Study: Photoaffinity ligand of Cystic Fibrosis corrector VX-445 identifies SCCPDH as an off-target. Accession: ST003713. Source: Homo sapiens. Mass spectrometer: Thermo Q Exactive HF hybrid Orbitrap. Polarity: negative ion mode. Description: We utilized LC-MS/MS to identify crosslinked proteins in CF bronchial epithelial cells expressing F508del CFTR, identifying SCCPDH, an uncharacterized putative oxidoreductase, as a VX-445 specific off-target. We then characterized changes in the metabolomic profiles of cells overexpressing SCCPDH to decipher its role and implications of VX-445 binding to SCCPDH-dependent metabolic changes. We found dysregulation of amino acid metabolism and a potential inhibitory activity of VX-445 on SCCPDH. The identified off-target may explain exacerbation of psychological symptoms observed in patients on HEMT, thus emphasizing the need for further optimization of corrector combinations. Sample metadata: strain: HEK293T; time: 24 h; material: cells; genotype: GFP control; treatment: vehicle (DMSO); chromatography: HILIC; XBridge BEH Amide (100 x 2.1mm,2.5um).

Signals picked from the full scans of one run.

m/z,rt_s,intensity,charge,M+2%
89.040,172,4.1e4,-,-
106.040,173,6.5e4,-,-
162.838,173,2.2e5,-,-
132.867,173,1.8e5,-,-
411.009,173,2.3e4,-,-
141.867,174,3.3e4,-,-
305.003,174,2.5e4,-,-
115.020,174,8.5e4,-,-
189.857,174,4.1e4,-,-
298.996,174,2.5e4,-,-
162.838,175,2.4e5,-,-
134.046,175,2.0e5,-,-
164.835,175,8.9e4,-,-
106.041,175,7.0e4,-,-
132.867,176,1.7e5,-,-
187.860,176,6.8e4,-,-
526.166,177,2.6e4,-,-
94.995,177,4.8e4,-,-
369.035,177,2.6e4,-,-
162.839,177,2.1e5,-,-
189.033,178,1.8e5,1,6
186.045,178,1.7e5,-,-
162.022,178,6.1e4,-,-
178.920,178,6.0e4,-,-
301.048,178,3.6e4,-,-
134.046,179,2.0e5,-,-
155.045,179,4.7e4,-,-
180.917,180,2.4e4,-,-
265.083,180,8.5e4,-,-
135.030,181,1.4e5,-,-
106.040,181,1.7e5,-,-
162.838,182,2.0e5,-,-
146.965,182,2.4e4,-,-
135.030,182,1.5e5,1,-
160.061,182,1.3e5,-,-
174.001,183,4.5e4,-,-
106.040,184,2.2e5,-,-
83.025,184,2.7e4,-,-
92.025,184,2.2e4,-,-
269.026,188,2.2e4,-,-
106.041,189,4.6e4,-,-
347.073,189,2.4e4,-,-
280.042,189,2.8e4,-,-
289.068,190,7.2e4,-,-
146.982,190,4.1e4,-,-
281.036,190,8.2e4,-,-
306.058,191,1.1e5,-,-
357.125,191,5.0e4,-,-
90.028,191,1.5e5,-,-
157.011,191,1.0e5,-,-
334.097,191,4.8e4,-,-
106.041,192,1.6e5,-,-
162.041,192,4.1e4,-,-
266.089,192,3.7e4,-,-
111.019,192,2.3e4,-,-
313.098,193,6.7e4,-,-
106.041,193,8.5e4,-,-
357.055,193,5.7e4,-,-
304.063,194,6.9e4,-,-
106.040,196,6.8e4,-,-
112.051,197,2.6e4,-,-
303.069,197,2.6e4,-,-
331.078,197,1.2e5,1,-
175.024,198,3.7e4,-,-
199.022,198,1.3e5,1,-
380.082,198,3.6e4,-,-
106.040,198,6.5e4,-,-
302.066,199,2.2e5,-,-
329.085,200,6.6e4,-,-
354.106,200,2.1e5,-,-
201.088,200,3.6e4,-,-
230.959,200,3.5e4,-,-
106.040,201,1.1e5,-,-
197.006,201,1.4e5,1,-
355.109,201,3.3e4,-,-
227.937,201,2.5e4,-,-
154.995,201,4.5e4,-,-
200.986,202,2.9e4,-,-
151.025,203,1.8e5,1,-
144.967,203,2.7e4,-,-
146.965,203,2.4e4,-,-
106.040,204,5.1e4,-,-
171.986,205,2.7e4,-,-
261.088,205,2.0e5,1,-
371.086,205,2.8e4,-,-
171.946,209,3.9e4,-,-
75.009,210,5.3e4,-,-
106.041,214,1.0e5,-,-
114.030,216,2.8e4,-,-
146.982,217,3.6e4,-,-
106.041,219,5.0e4,-,-
173.045,221,7.2e4,-,-
307.112,227,6.7e4,1,-
224.999,231,3.4e4,-,-
116.034,231,3.3e4,-,-
106.041,231,8.1e4,-,-
245.114,231,3.6e4,-,-
201.038,231,1.9e5,1,-
157.011,232,1.5e5,-,-
174.001,232,1.0e5,-,-
257.089,232,5.5e4,-,-
194.103,232,1.3e5,-,-
146.923,232,2.9e4,-,-
95.025,232,2.3e4,-,-
104.025,232,2.2e4,-,-
347.121,233,6.6e4,1,-
186.922,233,2.4e4,-,-
248.960,233,2.4e4,-,-
94.981,233,1.0e5,-,-
197.003,233,2.6e4,-,-
212.998,234,2.4e4,-,-
135.006,234,2.6e4,-,-
146.965,234,3.8e4,-,-
451.038,234,3.0e4,-,-
89.026,234,2.8e4,-,-
180.972,234,2.8e4,-,-
125.046,234,2.4e4,-,-
146.938,235,7.8e4,-,-
136.862,235,9.0e4,-,-
479.033,235,2.2e4,-,-
212.997,236,2.4e4,-,-
235.926,236,4.0e4,-,-
355.020,236,5.9e4,-,-
192.928,236,3.4e4,-,-
397.030,236,2.3e4,-,-
247.000,236,2.9e4,-,-
175.024,236,2.4e4,-,-
241.010,237,7.5e4,-,-
170.987,237,6.6e4,-,-
152.996,237,5.1e4,-,-
447.027,237,3.1e4,-,-
142.992,237,2.9e4,-,-
418.996,237,2.5e4,-,-
174.998,237,2.5e4,-,-
265.010,237,2.3e4,-,-
121.040,237,2.2e4,-,-
94.995,237,8.7e4,-,-
209.004,237,5.9e4,-,-
128.996,237,4.4e4,-,-
305.023,237,4.1e4,-,-
387.026,237,4.1e4,-,-
337.029,237,4.0e4,-,-
301.012,237,3.3e4,-,-
98.907,237,2.9e4,-,-
367.019,237,2.5e4,-,-
136.861,237,2.5e4,-,-
281.006,237,2.3e4,-,-
144.041,237,5.4e4,-,-
159.007,237,3.1e4,-,-
182.987,237,2.5e4,-,-
134.864,237,1.7e5,-,-
341.004,237,6.5e4,-,-
176.997,237,5.6e4,-,-
107.024,237,5.1e4,-,-
269.005,237,2.9e4,-,-
187.047,237,2.8e4,-,-
215.023,238,1.7e5,-,-
233.004,238,3.7e4,-,-
307.002,238,2.9e4,-,-
211.082,238,2.7e4,-,-
139.984,238,2.1e5,-,-
127.000,238,3.9e4,-,-
200.998,238,3.5e4,-,-
104.995,238,2.5e4,-,-
386.990,238,2.4e4,-,-
134.865,238,1.0e5,-,-
255.026,238,3.1e4,-,-
106.041,238,9.0e4,-,-
83.025,238,3.0e4,-,-
369.035,238,2.9e4,-,-
145.050,239,3.9e4,-,-
116.995,239,3.3e4,-,-
144.029,239,2.6e4,-,-
84.009,239,2.5e4,-,-
195.006,239,2.2e4,-,-
167.055,239,1.3e5,-,-
188.092,239,3.5e4,-,-
219.068,239,5.0e4,-,-
144.102,239,5.9e4,-,-
419.032,239,3.0e4,-,-
218.988,240,4.1e4,-,-
223.020,240,3.5e4,-,-
258.059,240,3.2e4,-,-
335.013,240,2.6e4,-,-
213.148,241,2.0e5,-,-
147.048,241,5.1e4,-,-
214.033,241,4.9e4,-,-
262.130,241,4.6e4,-,-
385.010,241,3.0e4,-,-
231.931,241,1.9e5,1,-
208.072,241,6.7e4,-,-
73.029,241,4.3e4,-,-
204.989,241,2.2e4,-,-
134.046,241,1.7e5,-,-
92.996,241,1.3e5,-,-
144.991,241,8.9e4,-,-
273.017,241,6.6e4,-,-
146.987,241,5.2e4,-,-
187.941,241,5.1e4,-,-
191.013,241,3.6e4,-,-
289.012,241,2.8e4,-,-
473.004,241,2.6e4,-,-
417.016,241,2.3e4,-,-
330.117,241,3.0e4,-,-
231.023,241,2.5e4,-,-
132.990,241,2.3e4,-,-
102.056,242,3.3e4,-,-
254.990,242,2.6e4,-,-
236.999,242,2.9e4,-,-
365.024,242,2.6e4,-,-
232.931,242,2.2e4,-,-
259.001,242,7.5e4,-,-
415.021,242,3.1e4,-,-
140.985,242,2.6e4,-,-
109.040,242,2.2e4,-,-
141.016,243,2.3e4,-,-
212.998,243,3.0e4,-,-
214.151,243,2.5e4,-,-
235.000,243,2.3e4,-,-
162.838,244,7.5e4,-,-
164.996,244,2.5e4,-,-
190.928,244,1.2e5,-,-
160.841,245,7.8e4,-,-
164.835,245,2.8e4,-,-
146.965,246,5.4e4,-,-
165.076,247,3.5e4,-,-
475.022,247,2.2e4,-,-
106.040,248,1.0e5,-,-
339.049,250,2.0e5,-,-
407.036,250,4.6e4,-,-
361.093,251,4.0e4,-,-
334.057,251,1.0e5,-,-
340.052,251,2.5e4,-,-
189.040,251,7.8e4,-,-
633.101,251,4.8e4,1,-
859.165,251,2.5e4,-,-
565.113,252,1.6e5,-,-
383.075,252,3.0e4,-,-
544.134,252,7.8e4,1,-
335.061,252,2.8e4,-,-
542.134,252,3.0e4,-,-
837.183,253,3.8e4,-,-
815.202,253,3.8e4,1,-
416.992,253,3.3e4,-,-
566.116,253,3.7e4,-,-
385.055,253,3.7e4,-,-
539.143,253,4.4e4,-,-
432.130,254,3.8e4,1,-
160.061,254,1.6e5,-,-
187.860,255,5.6e4,-,-
331.017,255,2.3e4,-,-
189.857,255,2.8e4,-,-
329.020,256,8.0e4,-,-
315.833,256,3.5e4,-,-
317.830,256,2.9e4,-,-
623.072,256,2.8e4,-,-
601.090,256,5.1e4,1,31
198.808,256,1.3e5,-,-
92.928,257,1.6e5,-,-
213.889,257,6.3e4,-,-
215.886,257,4.6e4,-,-
215.868,257,3.7e4,-,-
217.865,257,2.8e4,-,-
579.108,258,2.2e5,1,33
196.811,258,1.8e5,1,-
199.799,258,2.9e4,-,-
127.869,258,1.9e5,-,-
179.840,258,1.5e5,-,-
181.837,258,1.4e5,-,-
209.833,258,1.1e5,-,-
163.846,258,5.0e4,-,-
199.809,258,3.8e4,-,-
199.810,258,2.8e4,-,-
278.073,258,2.5e4,-,-
280.070,258,2.4e4,-,-
116.003,258,1.1e5,-,-
183.834,258,5.4e4,-,-
161.849,258,4.6e4,-,-
168.077,258,3.9e4,-,-
364.997,258,3.2e4,-,-
575.120,258,3.1e4,-,-
256.994,258,2.8e4,-,-
261.088,258,2.6e4,-,-
129.866,258,2.6e4,-,-
123.877,258,2.3e4,-,-
161.842,258,2.2e5,-,-
132.867,258,2.0e5,-,-
197.038,258,4.6e4,-,-
106.040,258,3.6e4,-,-
297.869,258,3.3e4,-,-
202.802,258,2.7e4,-,-
369.038,258,2.5e4,-,-
162.833,259,2.8e4,-,-
306.041,259,8.5e4,-,-
118.000,259,6.9e4,-,-
305.047,259,4.3e4,-,-
160.845,259,3.4e4,-,-
270.065,259,2.0e5,1,-
197.813,259,6.3e4,-,-
199.035,259,4.1e4,-,-
152.883,259,3.7e4,-,-
297.065,259,2.2e4,-,-
132.945,259,8.1e4,-,-
201.040,259,5.1e4,-,-
150.886,259,3.9e4,-,-
139.019,260,1.4e5,-,-
303.050,260,1.1e5,-,-
367.003,260,4.2e4,-,-
466.997,260,2.5e4,-,-
263.889,260,2.4e4,-,-
431.016,260,3.3e4,-,-
597.019,260,2.7e4,-,-
413.025,260,2.5e4,-,-
152.871,260,2.4e4,-,-
166.832,260,2.3e5,-,-
197.802,260,6.1e4,-,-
174.839,260,5.8e4,-,-
399.009,260,3.7e4,-,-
377.007,260,2.4e4,-,-
219.845,260,2.0e5,-,-
159.844,260,1.6e5,-,-
351.102,260,1.4e5,1,-
273.066,260,5.0e4,-,-
334.997,260,4.3e4,-,-
123.901,260,3.3e4,-,-
302.991,260,3.2e4,-,-
419.032,260,3.0e4,-,-
333.799,260,2.7e4,-,-
418.996,260,2.5e4,-,-
256.822,261,1.4e5,-,-
170.833,261,1.0e5,-,-
172.829,261,4.7e4,-,-
349.013,261,4.6e4,-,-
139.870,261,2.6e4,-,-
147.048,261,6.7e4,-,-
299.016,261,4.6e4,-,-
134.864,261,2.0e5,-,-
136.862,261,1.0e5,-,-
513.019,261,2.8e4,-,-
387.079,262,6.3e4,-,-
335.796,262,2.7e4,-,-
128.034,262,4.4e4,-,-
273.017,262,3.6e4,-,-
132.945,262,1.2e5,-,-
174.946,262,7.6e4,-,-
235.003,262,5.8e4,-,-
317.006,262,5.1e4,-,-
226.048,262,4.5e4,-,-
169.833,262,3.5e4,-,-
449.006,262,2.8e4,-,-
380.999,262,2.7e4,-,-
153.000,262,2.5e4,-,-
191.069,262,2.3e4,-,-
134.865,262,1.5e5,-,-
288.908,262,2.8e4,-,-
377.008,262,2.2e4,-,-
393.019,262,2.2e4,-,-
229.134,263,1.0e5,-,-
102.056,263,7.4e4,-,-
389.076,263,3.0e4,-,-
379.003,263,2.5e4,-,-
384.994,263,2.4e4,-,-
168.836,263,6.5e4,-,-
285.000,263,5.3e4,-,-
217.013,263,2.9e4,-,-
323.107,263,4.9e4,-,-
252.994,263,4.6e4,-,-
150.041,263,3.7e4,-,-
297.823,263,2.8e4,-,-
345.001,263,2.3e4,-,-
445.031,263,2.2e4,-,-
469.029,263,2.2e4,-,-
174.953,264,4.1e4,-,-
87.973,264,2.4e4,-,-
495.029,264,2.3e4,-,-
353.004,264,2.2e4,-,-
153.868,264,2.2e5,-,-
221.842,264,1.3e5,-,-
160.845,264,8.5e4,-,-
160.845,264,6.5e4,-,-
154.868,264,4.4e4,-,-
236.929,264,3.9e4,-,-
212.927,264,2.9e4,-,-
187.072,264,7.1e4,-,-
524.299,264,7.1e4,1,-
210.931,264,5.8e4,-,-
176.836,264,2.3e4,-,-
357.068,264,2.9e4,-,-
330.919,264,2.5e4,-,-
497.024,264,2.3e4,-,-
154.947,265,3.2e4,-,-
185.006,265,3.1e4,-,-
213.879,265,3.0e4,-,-
365.024,265,2.4e4,-,-
135.894,265,4.1e4,-,-
265.851,265,3.2e4,-,-
118.899,265,2.8e4,-,-
89.970,265,2.3e4,-,-
208.934,265,2.0e5,-,-
172.957,265,6.0e4,-,-
